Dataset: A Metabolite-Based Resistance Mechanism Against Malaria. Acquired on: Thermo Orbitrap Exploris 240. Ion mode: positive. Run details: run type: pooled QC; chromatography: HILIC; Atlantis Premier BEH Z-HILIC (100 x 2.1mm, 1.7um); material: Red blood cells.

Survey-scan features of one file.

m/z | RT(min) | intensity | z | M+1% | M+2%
709.514 | 1.32 | 2.0e5 | 1 | 25 | -
343.331 | 1.32 | 7.9e4 | 1 | 31 | -
111.091 | 1.34 | 6.0e5 | - | - | -
88.076 | 1.35 | 2.6e5 | - | - | -
388.254 | 1.35 | 2.0e5 | - | - | -
432.280 | 1.35 | 1.4e5 | - | - | -
310.222 | 1.35 | 1.0e5 | - | - | -
520.332 | 1.35 | 7.3e4 | 1 | 37 | -
708.510 | 1.37 | 3.9e5 | - | - | -
144.982 | 1.37 | 1.7e5 | - | - | -
476.306 | 1.37 | 1.0e5 | - | - | -
146.980 | 1.37 | 8.1e4 | - | - | -
354.248 | 1.37 | 7.3e4 | - | - | -
344.227 | 1.38 | 3.5e5 | 1 | 15 | -
198.076 | 1.38 | 2.7e5 | - | - | -
287.080 | 1.38 | 1.9e5 | 1 | 14 | -
328.233 | 1.38 | 1.8e5 | 1 | 15 | -
253.264 | 1.38 | 1.3e5 | - | - | -
352.233 | 1.38 | 9.2e4 | - | - | -
170.117 | 1.40 | 4.7e5 | 1 | 11 | -
212.092 | 1.40 | 4.2e5 | 1 | 8 | -
386.326 | 1.40 | 3.7e5 | - | - | -
414.357 | 1.40 | 3.5e5 | 1 | 29 | -
398.326 | 1.40 | 3.3e5 | - | - | -
315.134 | 1.40 | 3.1e5 | 1 | 15 | -
188.128 | 1.40 | 3.0e5 | - | - | -
283.175 | 1.40 | 2.7e5 | 1 | 14 | -
654.132 | 1.40 | 2.0e5 | 1 | 33 | -
347.160 | 1.40 | 1.9e5 | - | - | -
393.165 | 1.40 | 1.7e5 | 1 | 23 | -
278.099 | 1.40 | 1.4e5 | - | - | -
333.144 | 1.40 | 1.3e5 | - | - | -
318.300 | 1.40 | 1.2e5 | - | - | -
360.362 | 1.40 | 1.1e5 | - | - | -
412.342 | 1.40 | 1.0e5 | - | - | -
528.233 | 1.40 | 7.1e4 | - | - | -
372.310 | 1.41 | 4.0e5 | - | - | -
274.274 | 1.41 | 3.8e5 | - | - | -
277.104 | 1.41 | 3.1e5 | - | - | -
167.154 | 1.41 | 2.6e5 | - | - | -
261.130 | 1.41 | 2.5e5 | - | - | -
391.149 | 1.41 | 2.4e5 | - | - | -
114.066 | 1.41 | 2.3e5 | - | - | -
619.163 | 1.41 | 1.5e5 | 1 | 31 | -
394.352 | 1.41 | 1.3e5 | - | - | -
228.268 | 1.41 | 1.2e5 | - | - | -
242.102 | 1.41 | 1.1e5 | - | - | -
214.253 | 1.41 | 1.1e5 | - | - | -
328.213 | 1.41 | 1.0e5 | - | - | -
296.206 | 1.41 | 9.1e4 | - | - | -
131.162 | 1.43 | 4.0e5 | - | - | -
182.190 | 1.43 | 1.0e5 | - | - | -
230.247 | 1.43 | 6.5e4 | - | - | -
217.104 | 1.45 | 4.2e5 | - | - | -
212.149 | 1.45 | 4.1e5 | - | - | -
284.187 | 1.45 | 4.1e5 | - | - | -
60.044 | 1.45 | 3.8e5 | - | - | -
233.078 | 1.45 | 3.4e5 | - | - | -
89.060 | 1.45 | 1.7e5 | - | - | -
133.086 | 1.45 | 1.3e5 | - | - | -
177.112 | 1.45 | 1.1e5 | - | - | -
261.111 | 1.45 | 8.0e4 | - | - | -
332.138 | 1.46 | 1.2e5 | - | - | -
283.191 | 1.46 | 9.8e4 | - | - | -
298.186 | 1.46 | 8.4e4 | - | - | -
697.211 | 1.48 | 1.3e5 | 1 | 53 | -
526.431 | 1.48 | 1.1e5 | 1 | 39 | -
512.415 | 1.48 | 1.1e5 | 1 | 33 | -
691.113 | 1.48 | 7.4e4 | - | - | -
186.221 | 1.49 | 4.3e5 | 1 | 15 | -
570.457 | 1.49 | 8.4e4 | - | - | -
735.270 | 1.49 | 7.4e4 | - | - | -
288.216 | 1.49 | 7.3e4 | - | - | -
404.311 | 1.49 | 6.8e4 | - | - | -
76.039 | 1.51 | 4.2e5 | - | - | -
819.291 | 1.51 | 2.8e5 | - | - | -
223.943 | 1.51 | 8.3e4 | - | - | -
614.482 | 1.51 | 7.8e4 | - | - | -
144.065 | 1.51 | 6.7e4 | - | - | -
669.179 | 1.52 | 3.3e5 | 1 | 36 | 32
661.233 | 1.52 | 2.8e5 | 1 | 42 | -
114.066 | 1.52 | 2.5e5 | - | - | -
661.174 | 1.52 | 1.8e5 | 1 | 50 | -
617.146 | 1.52 | 1.7e5 | - | - | -
68.687 | 1.52 | 1.6e5 | - | - | -
68.243 | 1.52 | 1.5e5 | - | - | -
468.389 | 1.52 | 1.4e5 | - | - | -
154.045 | 1.52 | 1.4e5 | - | - | -
803.296 | 1.52 | 1.4e5 | 1 | 42 | -
341.243 | 1.52 | 1.2e5 | - | - | -
496.420 | 1.52 | 1.1e5 | - | - | -
655.207 | 1.52 | 9.4e4 | - | - | -
705.243 | 1.52 | 9.2e4 | - | - | -
384.295 | 1.52 | 8.2e4 | - | - | -
699.208 | 1.52 | 6.5e4 | - | - | -
363.118 | 1.54 | 2.5e5 | - | - | -
90.055 | 1.54 | 2.2e5 | - | - | -
450.321 | 1.54 | 1.7e5 | - | - | -
286.201 | 1.54 | 1.5e5 | - | - | -
408.368 | 1.54 | 1.3e5 | - | - | -
686.169 | 1.54 | 1.3e5 | - | - | -
675.212 | 1.54 | 1.2e5 | 1 | 48 | -
407.144 | 1.54 | 9.0e4 | - | - | -
674.217 | 1.54 | 7.4e4 | - | - | -
94.065 | 1.54 | 6.8e4 | - | - | -
222.149 | 1.54 | 6.6e4 | - | - | -
189.052 | 1.55 | 5.5e5 | - | - | -
697.190 | 1.55 | 3.5e5 | - | - | -
120.048 | 1.55 | 3.1e5 | - | - | -
124.058 | 1.55 | 2.9e5 | - | - | -
139.123 | 1.55 | 2.9e5 | - | - | -
301.957 | 1.55 | 2.4e5 | - | - | -
316.211 | 1.55 | 2.4e5 | - | - | -
89.060 | 1.55 | 1.9e5 | - | - | -
77.244 | 1.55 | 1.9e5 | - | - | -
379.149 | 1.55 | 1.6e5 | - | - | -
815.260 | 1.55 | 1.4e5 | - | - | -
393.165 | 1.55 | 1.3e5 | - | - | -
200.092 | 1.55 | 1.2e5 | - | - | -
452.394 | 1.55 | 1.1e5 | - | - | -
556.441 | 1.55 | 1.0e5 | - | - | -
198.076 | 1.55 | 9.2e4 | - | - | -
363.155 | 1.55 | 8.9e4 | - | - | -
544.229 | 1.55 | 8.5e4 | - | - | -
272.185 | 1.55 | 8.5e4 | - | - | -
219.174 | 1.55 | 8.4e4 | - | - | -
632.170 | 1.55 | 6.9e4 | - | - | -
738.223 | 1.57 | 3.9e5 | - | - | -
520.339 | 1.57 | 2.6e5 | - | - | -
482.323 | 1.57 | 2.3e5 | - | - | -
380.337 | 1.57 | 1.5e5 | - | - | -
62.018 | 1.57 | 1.3e5 | - | - | -
720.234 | 1.57 | 1.1e5 | 1 | 43 | -
468.344 | 1.57 | 1.1e5 | - | - | -
566.308 | 1.57 | 9.5e4 | - | - | -
494.360 | 1.57 | 7.9e4 | - | - | -
326.378 | 1.57 | 7.9e4 | - | - | -
785.250 | 1.57 | 7.7e4 | - | - | -
467.332 | 1.57 | 7.7e4 | - | - | -
298.274 | 1.57 | 6.4e4 | - | - | -
616.209 | 1.58 | 3.4e5 | - | - | -
487.352 | 1.58 | 1.7e5 | - | - | -
706.219 | 1.58 | 1.6e5 | - | - | -
660.213 | 1.58 | 1.1e5 | - | - | -
128.143 | 1.58 | 1.1e5 | - | - | -
682.168 | 1.58 | 1.0e5 | - | - | -
166.086 | 1.58 | 7.9e4 | - | - | -
685.166 | 1.60 | 4.9e5 | - | - | -
178.122 | 1.60 | 3.9e5 | - | - | -
184.169 | 1.60 | 1.9e5 | - | - | -
194.117 | 1.60 | 1.6e5 | - | - | -
68.575 | 1.60 | 8.5e4 | - | - | -
94.032 | 1.61 | 9.0e4 | - | - | -
319.122 | 1.61 | 8.4e4 | - | - | -
617.204 | 1.63 | 1.3e5 | - | - | -
146.117 | 1.63 | 8.2e4 | - | - | -
123.055 | 1.64 | 2.5e5 | - | - | -
146.154 | 1.64 | 1.9e5 | - | - | -
293.149 | 1.64 | 1.8e5 | - | - | -
102.128 | 1.66 | 3.4e5 | 1 | 8 | -
651.144 | 1.66 | 2.4e5 | 1 | 40 | -
690.109 | 1.66 | 1.5e5 | - | - | -
674.134 | 1.66 | 1.4e5 | - | - | -
217.154 | 1.66 | 9.5e4 | - | - | -
169.069 | 1.68 | 2.4e5 | - | - | -
121.039 | 1.68 | 1.2e5 | - | - | -
334.222 | 1.68 | 1.2e5 | - | - | -
61.048 | 1.69 | 1.6e5 | - | - | -
223.107 | 1.69 | 7.9e4 | - | - | -
183.076 | 1.69 | 6.8e4 | - | - | -
299.080 | 1.71 | 5.7e5 | 1 | 12 | -
171.149 | 1.71 | 3.1e5 | - | - | -
163.042 | 1.71 | 3.0e5 | - | - | -
321.062 | 1.71 | 1.4e5 | - | - | -
337.036 | 1.71 | 1.1e5 | - | - | -
76.039 | 1.72 | 3.2e5 | - | - | -
835.286 | 1.72 | 1.9e5 | 1 | 42 | -
343.118 | 1.72 | 6.6e4 | - | - | -
169.069 | 1.74 | 6.0e5 | - | - | -
68.576 | 1.75 | 4.7e5 | - | - | -
102.127 | 1.75 | 3.0e5 | - | - | -
168.068 | 1.80 | 1.3e5 | - | - | -
88.112 | 1.80 | 7.6e4 | - | - | -
168.071 | 1.80 | 6.7e4 | - | - | -
212.072 | 1.83 | 2.0e5 | - | - | -
358.207 | 1.83 | 8.2e4 | - | - | -
200.091 | 1.83 | 7.3e4 | - | - | -
118.122 | 1.85 | 1.2e5 | - | - | -
293.149 | 1.86 | 1.8e5 | 1 | 17 | -
190.047 | 1.86 | 8.7e4 | - | - | -
184.097 | 1.88 | 1.2e5 | - | - | -
168.062 | 1.89 | 9.0e4 | - | - | -
168.061 | 1.89 | 8.1e4 | - | - | -
314.181 | 1.95 | 1.5e5 | 1 | 13 | -
68.576 | 1.97 | 3.5e5 | - | - | -
76.039 | 1.97 | 2.7e5 | - | - | -
230.095 | 1.97 | 8.5e4 | - | - | -
258.170 | 1.98 | 3.7e5 | 1 | 13 | -
184.985 | 1.98 | 2.9e5 | - | - | -
159.047 | 1.98 | 9.3e4 | - | - | -
